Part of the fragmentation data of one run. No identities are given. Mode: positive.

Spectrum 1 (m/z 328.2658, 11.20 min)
71.9664 | 533
75.0260 | 10000
76.9540 | 639
93.0366 | 1072
117.0729 | 1268
286.2195 | 1398
304.2304 | 696

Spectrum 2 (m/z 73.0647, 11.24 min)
57.2220 | 1581
64.3706 | 1727
68.2892 | 1802
73.0646 | 10000

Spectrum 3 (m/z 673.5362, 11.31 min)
75.0260 | 10000
93.0364 | 511
117.0729 | 2959
286.2197 | 2009
304.2297 | 717
328.2658 | 853

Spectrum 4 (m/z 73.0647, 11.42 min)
58.4852 | 1912
73.0645 | 10000

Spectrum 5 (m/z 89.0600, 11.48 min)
70.0650 | 8012
72.0441 | 10000
72.0807 | 3747

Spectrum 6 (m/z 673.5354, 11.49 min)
75.0260 | 10000
93.0364 | 603
117.0728 | 3669
286.2190 | 2233
304.2300 | 1024
328.2656 | 971

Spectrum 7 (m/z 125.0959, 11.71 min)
90.8696 | 10000
95.0842 | 9138

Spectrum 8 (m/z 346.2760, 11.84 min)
75.0259 | 10000
93.0365 | 606
117.0728 | 1572
230.2111 | 385
242.2293 | 524
286.2190 | 6279
287.2216 | 670
304.2294 | 1807

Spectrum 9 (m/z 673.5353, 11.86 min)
75.0260 | 10000
93.0365 | 551
117.0728 | 3093
286.2191 | 2173
304.2295 | 923
328.2640 | 806

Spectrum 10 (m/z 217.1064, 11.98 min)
101.0593 | 439
111.0439 | 3105
155.0699 | 5161
173.0808 | 3860
217.1048 | 10000

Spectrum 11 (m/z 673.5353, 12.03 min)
75.0260 | 10000
93.0369 | 668
117.0728 | 3098
286.2192 | 2255
304.2288 | 835
328.2670 | 925
360.2372 | 345

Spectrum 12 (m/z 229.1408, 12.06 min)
145.9544 | 830
180.1022 | 649
181.1379 | 641
187.2246 | 1086
229.1404 | 10000

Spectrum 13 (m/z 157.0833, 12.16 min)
62.6072 | 299
65.1199 | 367
87.4687 | 285
102.0912 | 4304
115.9640 | 799
126.2350 | 385
142.5982 | 370
157.0834 | 10000

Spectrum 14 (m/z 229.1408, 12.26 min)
75.0256 | 545
169.8287 | 715
187.2250 | 4429
229.1403 | 10000

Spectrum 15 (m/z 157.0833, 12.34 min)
53.2296 | 223
53.8576 | 240
54.3585 | 232
63.3307 | 279
64.3236 | 314
99.5092 | 294
102.0910 | 2468
115.6222 | 289
115.9641 | 461
157.0833 | 10000

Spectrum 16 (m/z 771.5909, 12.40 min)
72.9779 | 319
75.0260 | 556
149.0448 | 4275
167.0552 | 424
286.2201 | 1091
328.2666 | 1583
347.3813 | 332
360.2369 | 10000
360.2802 | 350
361.2396 | 611
680.7463 | 335

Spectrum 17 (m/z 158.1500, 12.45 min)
75.0259 | 293
88.9737 | 149
102.0913 | 2651
137.0796 | 160
158.1537 | 10000

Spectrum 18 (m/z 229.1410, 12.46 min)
133.8881 | 708
187.2251 | 2644
229.1405 | 10000

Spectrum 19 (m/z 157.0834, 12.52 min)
102.0911 | 2898
102.8720 | 302
109.0794 | 298
157.0832 | 10000

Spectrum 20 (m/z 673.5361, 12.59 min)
75.0260 | 10000
93.0366 | 654
117.0728 | 3040
286.2193 | 1908
304.2301 | 870
328.2654 | 1088

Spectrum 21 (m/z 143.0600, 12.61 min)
52.0638 | 647
69.0446 | 5620
75.0258 | 2031
76.0557 | 739
98.0592 | 778
127.0180 | 1580
129.0152 | 1401
130.8794 | 869
143.0635 | 10000

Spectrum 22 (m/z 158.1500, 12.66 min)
53.0286 | 147
75.0256 | 192
102.0911 | 3169
158.1537 | 10000

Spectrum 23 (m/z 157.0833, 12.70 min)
66.0633 | 460
102.0913 | 1061
131.1608 | 602
155.1887 | 2002
157.0832 | 10000

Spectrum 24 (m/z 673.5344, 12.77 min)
75.0260 | 10000
93.0363 | 530
117.0729 | 3284
286.2186 | 2220
304.2293 | 837
328.2661 | 1087

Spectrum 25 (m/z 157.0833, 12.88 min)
50.8480 | 320
51.7009 | 287
51.7997 | 352
54.5299 | 297
57.0701 | 316
72.6587 | 374
73.5068 | 367
79.7935 | 411
80.3664 | 461
102.0911 | 1840
102.8072 | 430
157.0835 | 10000

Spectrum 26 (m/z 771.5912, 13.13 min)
75.0260 | 336
149.0446 | 4612
167.0557 | 466
286.2181 | 641
328.2656 | 1682
360.2375 | 10000
361.2394 | 1027

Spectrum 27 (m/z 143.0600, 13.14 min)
69.0446 | 4993
75.0258 | 904
127.0183 | 2438
138.1608 | 1045
143.0633 | 10000

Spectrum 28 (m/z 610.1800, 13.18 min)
73.0467 | 10000
75.0259 | 579
149.0450 | 3513
169.8266 | 546
188.0251 | 523
189.8235 | 611
191.8267 | 542
221.0837 | 9678
239.0943 | 2258
248.9156 | 555
251.8086 | 610
268.9784 | 3608
281.0508 | 3894
285.0089 | 8394
299.0616 | 2524
344.9756 | 666
355.0678 | 8052
356.0703 | 812
576.0569 | 707

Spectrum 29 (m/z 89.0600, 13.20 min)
58.0356 | 2072
70.0648 | 3324
72.0443 | 10000
85.0545 | 2372

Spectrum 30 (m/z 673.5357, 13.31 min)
75.0260 | 10000
93.0364 | 645
117.0729 | 3105
286.2192 | 2006
304.2303 | 773
328.2666 | 831

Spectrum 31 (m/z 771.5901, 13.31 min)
75.0261 | 316
149.0446 | 4438
167.0555 | 356
286.2197 | 839
328.2662 | 1523
360.2376 | 10000
361.2401 | 1151

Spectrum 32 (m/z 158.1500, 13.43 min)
57.0700 | 190
70.9547 | 187
102.0912 | 2620
158.1538 | 10000

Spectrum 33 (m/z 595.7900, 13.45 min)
149.0445 | 2932
150.0459 | 334
151.0412 | 361
221.0842 | 4080
222.0856 | 1917
223.0810 | 2124
239.0942 | 479
268.9770 | 2952
269.9788 | 1509
270.9763 | 2549
281.0512 | 2664
282.0518 | 1439
283.0480 | 2622
285.0094 | 10000
286.0095 | 6128
287.0069 | 9468
288.0078 | 1387
299.0625 | 1550
300.0613 | 643
301.0596 | 1595
344.9741 | 391
346.9731 | 406
355.0681 | 4797
356.0691 | 3796
357.0672 | 8550
358.0684 | 1711
402.9819 | 1473
420.9948 | 594

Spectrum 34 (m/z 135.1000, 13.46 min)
73.0647 | 10000
89.0596 | 2086

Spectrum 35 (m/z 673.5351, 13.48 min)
75.0259 | 10000
93.0365 | 743
117.0728 | 3035
286.2189 | 1956
304.2291 | 792
328.2661 | 815

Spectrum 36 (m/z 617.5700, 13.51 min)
149.0447 | 5581
173.9169 | 6404
289.0059 | 8066
359.0666 | 10000

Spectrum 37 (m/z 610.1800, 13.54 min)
73.0466 | 10000
91.0571 | 534
149.0445 | 4211
167.0550 | 311
221.0838 | 8662
222.0843 | 765
225.0421 | 425
239.0944 | 1703
266.9983 | 1165
268.9775 | 3254
269.9780 | 353
281.0503 | 4375
282.0511 | 504
285.0088 | 6475
286.0089 | 676
299.0606 | 1968
326.9639 | 429
344.9749 | 669
355.0685 | 7778
356.0690 | 1119
400.9837 | 853

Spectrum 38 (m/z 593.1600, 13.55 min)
73.0467 | 10000
91.0572 | 1071
149.0448 | 2141
221.0841 | 3679
239.0945 | 801
266.9989 | 352
268.9780 | 3113
281.0506 | 2253
285.0092 | 6484
286.0089 | 587
299.0609 | 1154
344.9766 | 371
355.0692 | 2710
356.0696 | 338
400.9835 | 330

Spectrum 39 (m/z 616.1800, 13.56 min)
149.0446 | 1719
150.0455 | 1223
151.0414 | 1927
221.0845 | 2566
222.0851 | 2333
223.0810 | 4269
224.0822 | 2495
225.0802 | 1437
241.0932 | 1497
270.9732 | 2188
282.0511 | 1433
283.0484 | 2478
284.0496 | 2195
285.0095 | 1451
285.0457 | 1813
286.0089 | 2370
287.0067 | 6287
288.0068 | 4879
289.0039 | 3961
301.0588 | 1637
302.0595 | 1868
303.0582 | 1412
356.0682 | 2163
357.0663 | 7105
358.0667 | 10000
359.0642 | 8260
360.0637 | 4725
361.0642 | 1263

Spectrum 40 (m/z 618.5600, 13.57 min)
359.0636 | 10000
379.2289 | 7514
527.4454 | 8773

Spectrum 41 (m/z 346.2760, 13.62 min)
75.0259 | 10000
93.0364 | 1008
117.0728 | 1564
230.2113 | 467
242.2292 | 467
286.2189 | 5752
287.2212 | 668
304.2291 | 2751
305.2320 | 343

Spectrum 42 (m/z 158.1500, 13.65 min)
51.9105 | 347
102.0911 | 2163
143.8767 | 659
158.1539 | 10000

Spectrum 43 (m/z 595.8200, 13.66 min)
149.0447 | 1127
221.0846 | 3950
222.0838 | 955
223.0815 | 1116
268.9788 | 3235
269.9772 | 963
270.9758 | 3167
281.0510 | 2778
283.0485 | 1600
285.0091 | 10000
286.0094 | 5806
287.0059 | 9194
288.0084 | 1182
299.0617 | 984
301.0597 | 1005
355.0691 | 4934
356.0691 | 3291
357.0673 | 6323
358.0664 | 2678
428.4436 | 995
502.2248 | 911
507.6919 | 957
513.3308 | 1036
519.8933 | 1100
531.5912 | 1107
537.5406 | 925
543.6877 | 1151
556.2103 | 1050

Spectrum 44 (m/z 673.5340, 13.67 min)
75.0260 | 10000
93.0365 | 669
117.0728 | 3503
286.2192 | 1975
304.2294 | 1114
328.2653 | 1015

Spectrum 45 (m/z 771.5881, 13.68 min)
75.0259 | 855
149.0446 | 6221
286.2185 | 1031
328.2655 | 1532
360.2371 | 10000
361.2389 | 1765

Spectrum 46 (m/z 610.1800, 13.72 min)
73.0467 | 10000
91.0572 | 1050
149.0447 | 4812
167.0552 | 515
221.0840 | 9380
222.0849 | 839
225.0425 | 470
239.0945 | 1893
266.9986 | 490
268.9778 | 3594
269.9782 | 366
281.0507 | 4661
282.0513 | 558
285.0091 | 7515
286.0099 | 760
299.0610 | 2321
326.9648 | 348
344.9754 | 810
355.0688 | 8711
356.0692 | 1193
400.9844 | 788
418.9941 | 326

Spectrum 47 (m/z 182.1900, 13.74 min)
51.9185 | 323
98.9846 | 679
182.1901 | 10000

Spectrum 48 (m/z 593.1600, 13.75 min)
73.0467 | 10000
91.0570 | 572
112.0249 | 341
130.1042 | 362
149.0448 | 1951
221.0847 | 3577
239.0962 | 736
268.9785 | 2981
269.9790 | 527
281.0509 | 1848
285.0094 | 6099
299.0620 | 735
355.0681 | 2646
468.5314 | 423
472.0402 | 353

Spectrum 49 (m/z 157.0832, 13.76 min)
53.0221 | 189
79.1047 | 212
96.8975 | 248
102.0912 | 2184
113.0100 | 231
113.9915 | 214
157.0834 | 10000

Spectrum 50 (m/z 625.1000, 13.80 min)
149.0447 | 4592
150.0453 | 434
167.0549 | 572
209.0111 | 1339
221.0840 | 10000
222.0844 | 2063
225.0424 | 5703
226.0421 | 1079
227.0213 | 1383
239.0943 | 2448
240.0956 | 484
281.0504 | 2634
282.0517 | 753
295.1028 | 2242
296.1031 | 569
299.0614 | 1914
300.0623 | 460
355.0688 | 383
369.1212 | 515

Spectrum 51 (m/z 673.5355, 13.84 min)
75.0260 | 10000
93.0366 | 754
117.0728 | 3330
286.2191 | 2157
304.2296 | 911
328.2656 | 831

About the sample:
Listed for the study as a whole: Bacteria, Fungi
Mass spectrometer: Q Exactive Plus
Study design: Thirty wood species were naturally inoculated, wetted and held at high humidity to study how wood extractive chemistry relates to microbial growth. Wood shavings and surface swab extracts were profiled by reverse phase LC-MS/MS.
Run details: material: wood shavings extract; extract: 50% methanol soak; method: reverse phase LC-MS/MS, Q Exactive Plus
Data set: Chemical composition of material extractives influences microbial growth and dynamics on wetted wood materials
